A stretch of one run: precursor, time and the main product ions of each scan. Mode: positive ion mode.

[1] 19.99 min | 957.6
mass = { 939.7, 935.6, 913.4, 899.4, 871.5, 869.5, 855.6, 853.5, 831.4, 827.6, 827.0, 813.5, 773.4, 745.5, 687.5 };
ab = { 618, 43, 954, 190, 1000, 52, 57, 155, 65, 372, 121, 102, 195, 86, 181 };

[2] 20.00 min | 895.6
mass = { 851.4, 809.5, 807.5, 765.4, 725.6, 723.5, 683.6, 569.6 };
ab = { 248, 73, 113, 1000, 143, 82, 177, 41 };

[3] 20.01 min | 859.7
mass = { 815.6, 799.6, 791.5, 773.7, 771.6, 770.8, 769.5, 755.8, 729.6, 711.6, 555.6, 554.6, 537.6, 536.5, 535.6 };
ab = { 1000, 96, 92, 108, 425, 61, 44, 112, 72, 130, 65, 53, 184, 111, 112 };

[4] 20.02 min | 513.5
mass = { 495.4, 477.5, 453.5, 435.4, 417.5, 407.6, 399.4, 381.4, 363.4, 257.2 };
ab = { 813, 80, 967, 1000, 160, 52, 159, 465, 53, 48 };

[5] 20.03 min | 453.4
mass = { 435.5, 425.4, 417.6, 407.4, 383.4, 381.4, 365.4, 363.4, 351.5, 337.4, 285.3, 257.1, 247.4 };
ab = { 1000, 106, 159, 78, 96, 225, 71, 64, 74, 42, 50, 58, 47 };

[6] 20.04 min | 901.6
mass = { 879.1, 857.5, 815.4, 775.7, 771.5 };
ab = { 41, 1000, 657, 52, 191 };

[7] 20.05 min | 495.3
mass = { 477.5, 435.4, 417.5, 381.5, 363.3 };
ab = { 148, 1000, 215, 84, 75 };

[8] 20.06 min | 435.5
mass = { 417.5, 407.5, 399.5, 389.4, 379.4, 365.5, 363.3, 361.5, 347.5, 345.4, 337.3, 333.4, 321.3, 319.3, 309.4, 293.3, 291.3, 261.3, 247.2, 239.2, 237.3, 201.2 };
ab = { 1000, 172, 101, 98, 79, 216, 237, 79, 92, 79, 78, 85, 101, 164, 70, 68, 69, 109, 70, 153, 74, 93 };

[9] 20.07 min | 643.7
mass = { 643.6, 628.6, 626.9, 625.6, 613.5, 586.4, 585.7, 583.7, 555.1, 528.6, 527.5, 518.7, 511.4, 494.7, 493.4, 470.3, 433.6, 327.9 };
ab = { 828, 60, 148, 305, 270, 41, 70, 249, 62, 334, 1000, 44, 314, 57, 207, 49, 52, 59 };

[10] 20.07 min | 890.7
mass = { 877.7, 872.7, 870.2, 868.7, 847.7, 846.7, 846.0, 837.9, 830.7, 825.6, 824.8, 816.6, 804.3, 803.5, 794.9, 786.7, 781.5, 773.6, 762.7, 760.9, 742.7, 699.8 };
ab = { 50, 147, 72, 526, 106, 1000, 129, 98, 59, 292, 225, 171, 182, 416, 59, 72, 110, 88, 122, 78, 49, 53 };

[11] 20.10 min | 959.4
mass = { 941.5, 915.4, 901.6, 873.5, 857.7, 833.4, 829.5, 775.5, 689.6 };
ab = { 42, 1000, 121, 541, 51, 73, 221, 213, 65 };

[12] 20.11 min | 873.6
mass = { 855.6, 829.6, 813.6, 811.5, 785.6, 769.6, 767.7, 725.7, 569.5, 551.5, 536.6 };
ab = { 677, 558, 202, 380, 279, 56, 225, 48, 1000, 450, 62 };

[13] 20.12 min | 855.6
mass = { 837.7, 811.6, 795.5, 769.6, 767.6, 751.6, 749.6, 725.6, 707.6, 647.7, 551.5, 533.6, 491.5 };
ab = { 75, 1000, 463, 82, 761, 217, 71, 43, 328, 84, 497, 121, 117 };

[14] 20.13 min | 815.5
mass = { 797.6, 771.6, 755.6, 753.6, 737.6, 729.7, 727.6, 711.7, 701.7, 693.6, 667.7, 493.5, 475.6, 451.5, 433.5, 415.5 };
ab = { 1000, 867, 652, 77, 298, 42, 465, 111, 52, 75, 51, 90, 96, 68, 129, 87 };

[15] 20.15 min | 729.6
mass = { 711.5, 685.6, 669.7, 667.7, 651.6, 625.6, 511.4, 493.4, 475.6, 451.5, 433.5, 415.5 };
ab = { 1000, 592, 481, 67, 155, 155, 92, 190, 123, 121, 224, 128 };

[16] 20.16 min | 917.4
mass = { 894.9, 873.6, 872.9, 871.6, 852.8, 836.7, 831.5, 829.4, 813.5, 791.4, 787.5, 786.8, 749.6 };
ab = { 82, 536, 230, 50, 62, 41, 1000, 103, 90, 56, 160, 55, 58 };

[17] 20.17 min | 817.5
mass = { 799.6, 773.6, 757.5, 755.6, 739.7, 729.6, 713.7, 695.7, 495.6, 477.5, 453.5, 435.5, 434.8, 417.5 };
ab = { 708, 463, 1000, 55, 226, 157, 84, 41, 84, 74, 66, 172, 58, 120 };

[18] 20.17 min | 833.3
mass = { 823.9, 815.6, 814.9, 811.5, 810.2, 807.9, 804.3, 800.6, 793.7, 789.7, 788.8, 786.6, 773.9, 773.1, 770.7, 756.8, 755.6, 743.9, 729.9, 703.7, 685.6, 433.5 };
ab = { 248, 1000, 376, 626, 343, 211, 324, 208, 178, 640, 448, 167, 365, 191, 329, 294, 414, 261, 166, 382, 234, 226 };

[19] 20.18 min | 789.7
mass = { 771.5, 745.7, 745.1, 727.7, 703.7, 685.5, 571.5, 570.6, 569.6, 553.6 };
ab = { 1000, 858, 98, 582, 66, 68, 149, 61, 41, 87 };

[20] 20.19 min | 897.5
mass = { 879.6, 875.3, 874.5, 873.8, 853.7, 853.0, 831.4, 830.5, 811.6, 809.3, 767.5, 749.2, 727.7, 725.7, 709.3, 685.6, 635.5, 627.5 };
ab = { 78, 152, 130, 59, 681, 134, 41, 47, 119, 348, 1000, 47, 234, 53, 42, 378, 44, 55 };

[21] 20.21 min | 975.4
mass = { 931.5, 917.6, 889.5, 887.5, 873.5, 871.5, 849.5, 845.4, 831.5, 791.6, 784.9, 763.5, 749.4, 729.3, 705.7 };
ab = { 1000, 100, 840, 86, 157, 397, 149, 264, 202, 118, 48, 56, 67, 45, 112 };

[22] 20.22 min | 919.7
mass = { 901.6, 897.2, 875.6, 851.4, 833.4, 831.6, 793.5, 789.6, 751.4, 747.6, 569.7, 551.6 };
ab = { 59, 83, 371, 44, 1000, 41, 52, 73, 58, 96, 107, 50 };

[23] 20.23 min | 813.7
mass = { 795.5, 769.6, 753.4, 751.7, 727.8, 725.6, 709.7, 683.6, 665.5, 595.6, 509.5, 491.5 };
ab = { 298, 1000, 166, 130, 71, 515, 172, 46, 80, 51, 223, 96 };

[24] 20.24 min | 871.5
mass = { 853.6, 827.6, 811.5, 809.7, 793.7, 785.6, 783.6, 767.6, 765.7, 723.7, 705.7, 685.7, 663.5, 567.6, 549.5, 531.5, 507.5, 489.4 };
ab = { 413, 998, 1000, 213, 48, 81, 452, 407, 52, 302, 54, 106, 46, 942, 254, 71, 340, 41 };

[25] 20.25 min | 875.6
mass = { 857.6, 831.6, 813.6, 787.6, 769.6, 571.6, 570.6, 553.7, 535.6 };
ab = { 1000, 934, 844, 397, 500, 57, 62, 101, 42 };

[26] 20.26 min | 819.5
mass = { 801.7, 775.8, 760.6, 759.6, 758.5, 757.6, 751.1, 741.5, 689.8, 479.2, 437.5, 436.4, 435.5, 305.2 };
ab = { 405, 206, 41, 1000, 110, 142, 74, 96, 51, 46, 73, 64, 75, 68 };

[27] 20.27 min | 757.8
mass = { 714.7, 713.6, 698.6, 697.5, 671.6, 653.6, 593.5, 539.6, 521.5 };
ab = { 48, 1000, 40, 417, 69, 689, 110, 82, 64 };

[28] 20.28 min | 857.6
mass = { 813.6, 797.5, 771.6, 769.6, 753.6, 727.6, 709.7, 553.6, 552.5, 551.7, 535.6 };
ab = { 1000, 109, 61, 637, 124, 40, 171, 160, 64, 44, 62 };

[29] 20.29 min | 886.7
mass = { 877.8, 875.6, 873.5, 868.8, 864.8, 864.0, 855.7, 855.0, 853.5, 852.8, 842.5, 835.4, 834.5, 833.7, 831.8, 831.1, 820.7, 809.6, 798.8, 787.6, 767.7, 727.5 };
ab = { 175, 678, 826, 398, 398, 524, 523, 282, 690, 280, 1000, 147, 198, 174, 620, 324, 207, 231, 230, 600, 172, 603 };

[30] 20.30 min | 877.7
mass = { 859.5, 855.5, 833.6, 833.0, 831.6, 815.6, 814.6, 791.5, 789.6, 789.0, 771.7, 747.5, 707.6, 705.5, 665.6 };
ab = { 313, 66, 397, 200, 56, 243, 41, 92, 126, 58, 117, 1000, 117, 96, 593 };

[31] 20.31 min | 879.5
mass = { 861.7, 857.6, 856.9, 835.5, 834.9, 819.5, 817.7, 813.8, 811.6, 793.6, 791.6, 767.6, 749.6, 748.9, 747.6, 709.6, 707.7, 667.6, 666.7, 665.7 };
ab = { 91, 115, 118, 505, 82, 53, 69, 50, 58, 115, 148, 66, 1000, 412, 145, 144, 139, 640, 141, 116 };

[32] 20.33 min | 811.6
mass = { 811.7, 793.7, 773.5, 767.6, 751.5, 749.7, 734.3, 725.7, 724.8, 723.7, 707.5, 701.5, 685.6, 643.7, 627.5 };
ab = { 40, 69, 45, 1000, 93, 52, 55, 570, 107, 50, 111, 43, 736, 143, 56 };

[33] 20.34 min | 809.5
mass = { 765.5, 723.7, 683.5 };
ab = { 498, 1000, 604 };

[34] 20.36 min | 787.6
mass = { 769.6, 743.6, 727.7, 725.7, 709.5, 683.6, 665.5, 569.5, 551.5 };
ab = { 979, 1000, 149, 490, 161, 170, 104, 577, 213 };

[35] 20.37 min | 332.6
mass = { 241.3, 240.3, 214.3, 212.2, 164.2, 136.1, 119.1, 118.4, 117.0 };
ab = { 47, 457, 193, 1000, 83, 78, 705, 44, 47 };

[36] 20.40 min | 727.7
mass = { 709.6, 683.5, 667.5, 641.6, 623.5, 509.5 };
ab = { 57, 1000, 101, 56, 107, 1000 };

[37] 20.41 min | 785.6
mass = { 767.7, 761.6, 741.6, 727.7, 725.7, 723.6, 707.6, 681.5, 667.6, 663.7, 567.5, 549.6, 531.6, 507.4 };
ab = { 767, 50, 1000, 74, 672, 334, 222, 264, 86, 74, 448, 253, 101, 187 };

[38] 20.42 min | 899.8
mass = { 879.9, 877.4, 856.7, 855.5, 839.6, 834.6, 833.8, 813.5, 811.5, 795.7, 773.4, 769.4, 735.7, 727.5, 726.9, 709.3, 687.6, 665.6, 605.6 };
ab = { 95, 133, 84, 500, 57, 45, 49, 1000, 81, 104, 245, 941, 41, 584, 77, 75, 497, 63, 71 };

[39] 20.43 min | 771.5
mass = { 727.7, 727.1, 711.5, 667.7, 625.6, 607.7, 553.5, 493.6 };
ab = { 209, 41, 1000, 326, 41, 54, 48, 77 };

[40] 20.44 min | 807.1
mass = { 797.2, 795.5, 788.6, 763.5, 748.8, 748.0, 747.1, 743.2, 738.8, 722.8, 721.8, 721.1, 705.5, 703.5, 690.8, 689.6, 681.7, 680.9, 631.3, 623.6, 570.6, 565.9 };
ab = { 169, 46, 78, 1000, 135, 63, 108, 50, 128, 59, 491, 143, 123, 54, 182, 49, 284, 236, 71, 575, 91, 74 };

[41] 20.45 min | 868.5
mass = { 859.7, 858.6, 857.7, 856.6, 855.5, 851.3, 846.8, 846.0, 835.4, 824.4, 813.5, 810.0, 782.5, 749.6, 709.6, 684.6, 668.6, 667.7 };
ab = { 41, 90, 1000, 257, 124, 58, 169, 110, 181, 271, 146, 41, 99, 68, 52, 57, 65, 504 };

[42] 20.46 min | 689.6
mass = { 677.6, 674.9, 671.6, 653.6, 647.6, 646.3, 645.6, 627.6, 617.4, 609.6, 599.5, 511.7, 453.4, 435.5, 417.4, 412.4, 399.4, 381.4, 363.4, 321.4, 233.1, 227.2 };
ab = { 118, 61, 665, 210, 57, 210, 1000, 189, 94, 125, 177, 83, 860, 848, 291, 89, 292, 241, 250, 111, 62, 90 };

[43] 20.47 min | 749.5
mass = { 705.6, 667.7, 663.6, 623.6 };
ab = { 296, 173, 1000, 169 };

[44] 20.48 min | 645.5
mass = { 630.6, 627.5, 625.7, 616.2, 585.6, 577.3, 567.5, 549.5, 531.5, 520.6, 512.5, 502.8, 495.3, 477.4, 453.4, 435.4, 417.6, 399.3, 361.3, 335.3 };
ab = { 116, 376, 94, 52, 787, 52, 99, 51, 51, 1000, 77, 54, 202, 88, 62, 271, 225, 73, 41, 54 };

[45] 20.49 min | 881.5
mass = { 859.6, 858.8, 857.6, 837.5, 795.6, 793.4, 751.7, 750.5, 749.5, 711.6, 710.9, 709.7, 669.6, 668.7, 667.7 };
ab = { 71, 114, 113, 638, 120, 106, 1000, 192, 95, 178, 82, 102, 855, 301, 108 };

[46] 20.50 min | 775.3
mass = { 765.0, 761.1, 757.5, 756.7, 749.6, 746.8, 745.8, 731.7, 730.8, 722.8, 716.9, 715.7, 714.6, 707.0, 688.6, 670.7, 657.7, 629.2, 453.6, 451.5, 433.4, 363.5 };
ab = { 484, 579, 560, 388, 150, 512, 348, 356, 374, 199, 299, 384, 1000, 304, 144, 224, 161, 307, 180, 266, 150, 168 };

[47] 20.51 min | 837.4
mass = { 829.6, 828.7, 824.6, 820.5, 816.5, 815.6, 814.1, 808.1, 802.5, 795.3, 793.4, 789.1, 775.9, 772.7, 771.6, 762.7, 751.7, 749.6, 707.6, 667.7, 651.8, 625.8 };
ab = { 155, 416, 319, 427, 240, 220, 337, 273, 208, 260, 1000, 396, 201, 388, 521, 177, 192, 729, 854, 279, 235, 307 };

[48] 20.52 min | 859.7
mass = { 815.5, 799.7, 773.6, 771.7, 770.5, 769.6, 755.7, 729.7, 711.6, 710.8, 709.7, 651.6, 555.6, 537.5, 536.6 };
ab = { 1000, 125, 43, 660, 62, 46, 211, 79, 306, 84, 43, 61, 62, 51, 42 };

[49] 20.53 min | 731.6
mass = { 727.3, 717.3, 713.7, 687.7, 671.6, 653.5, 635.4, 495.6, 477.6, 453.5, 435.5, 417.4, 399.3 };
ab = { 47, 43, 133, 241, 1000, 208, 49, 70, 112, 72, 450, 205, 67 };

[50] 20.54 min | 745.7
mass = { 745.7, 727.6, 687.6, 686.6, 685.6, 668.6, 667.6, 627.5, 614.6, 613.5, 607.7, 441.4, 267.2 };
ab = { 41, 337, 77, 214, 1000, 62, 288, 149, 71, 339, 42, 57, 62 };

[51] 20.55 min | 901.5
mass = { 879.4, 857.6, 815.5, 814.9, 797.6, 775.6, 771.6, 729.6, 689.7 };
ab = { 76, 571, 1000, 58, 62, 320, 542, 107, 139 };

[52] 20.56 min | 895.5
mass = { 877.6, 851.5, 807.5, 765.5, 725.6, 723.7, 683.6, 569.6 };
ab = { 45, 239, 67, 1000, 106, 87, 702, 44 };

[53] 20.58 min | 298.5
mass = { 298.5, 187.3, 186.2, 184.2, 159.2, 158.1, 156.1 };
ab = { 130, 110, 1000, 53, 41, 694, 51 };

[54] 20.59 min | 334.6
mass = { 217.0, 216.2, 215.3, 214.2, 213.1, 212.2, 121.0, 119.9, 118.9, 118.0, 116.8 };
ab = { 42, 48, 60, 748, 1000, 359, 167, 641, 348, 81, 43 };

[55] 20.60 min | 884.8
mass = { 878.9, 873.7, 870.4, 866.7, 865.4, 862.9, 855.6, 853.7, 846.3, 844.5, 840.6, 839.7, 830.1, 827.4, 811.6, 798.3, 785.4, 766.7, 765.7, 723.6, 683.8, 683.0 };
ab = { 277, 302, 131, 1000, 175, 234, 612, 374, 179, 356, 487, 128, 165, 104, 363, 119, 325, 138, 294, 130, 332, 216 };

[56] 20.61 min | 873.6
mass = { 855.7, 837.5, 829.6, 811.6, 795.6, 785.7, 767.6, 751.6, 725.6, 707.7, 569.6, 551.5, 536.6 };
ab = { 1000, 156, 417, 519, 70, 220, 212, 40, 63, 45, 932, 323, 43 };

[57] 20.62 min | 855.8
mass = { 837.6, 811.7, 795.6, 793.7, 769.7, 767.6, 751.6, 725.5, 707.7, 551.5 };
ab = { 240, 1000, 69, 48, 52, 638, 75, 64, 204, 159 };

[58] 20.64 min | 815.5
mass = { 797.5, 771.6, 770.6, 755.5, 753.6, 737.6, 727.7, 711.6, 709.7, 701.5, 693.6, 667.6, 493.6, 475.6, 451.6, 433.4, 415.5 };
ab = { 1000, 570, 59, 615, 84, 323, 380, 268, 77, 43, 78, 165, 147, 74, 93, 111, 103 };

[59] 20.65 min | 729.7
mass = { 685.6, 669.5, 625.5, 511.5, 493.5 };
ab = { 1000, 132, 181, 65, 81 };

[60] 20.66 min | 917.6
mass = { 895.5, 874.4, 873.4, 859.6, 857.5, 852.5, 831.4, 813.6, 791.6, 787.6, 773.5, 771.5, 759.4, 749.5, 745.6, 729.4, 705.5, 663.6, 623.5 };
ab = { 101, 70, 558, 60, 81, 56, 1000, 118, 159, 449, 263, 146, 66, 740, 182, 43, 263, 67, 85 };

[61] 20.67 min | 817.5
mass = { 799.5, 773.6, 757.6, 749.6, 749.0, 739.5, 729.7, 713.6, 705.6, 687.7, 669.7, 495.6, 435.6, 434.5, 417.5 };
ab = { 507, 340, 1000, 67, 54, 192, 263, 110, 158, 45, 63, 121, 132, 65, 99 };

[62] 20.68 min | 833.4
mass = { 833.8, 821.3, 816.0, 815.1, 811.6, 810.9, 809.6, 793.0, 790.6, 789.6, 788.9, 781.8, 774.8, 773.6, 771.8, 765.3, 747.5, 745.4, 724.7, 723.8, 703.5, 511.5 };
ab = { 318, 172, 404, 178, 270, 385, 359, 268, 303, 1000, 407, 415, 472, 241, 221, 228, 487, 202, 168, 178, 349, 195 };

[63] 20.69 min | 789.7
mass = { 771.5, 745.7, 727.6, 685.7, 571.6, 553.6 };
ab = { 771, 1000, 519, 81, 67, 46 };

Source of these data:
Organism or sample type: Actaea racemosa
Instrument: LTQ XL
Preparation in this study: Plant material and supplements extracted; some extracts fractionated by water-methanol steps; analysed by LC-MS/MS on an LTQ XL.
Run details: material: seed extract
Study: Analysis of botanicals and botanical supplements by LC-MS/MS-based molecular networking: approaches for annotating plant metabolites and authentication
Accession: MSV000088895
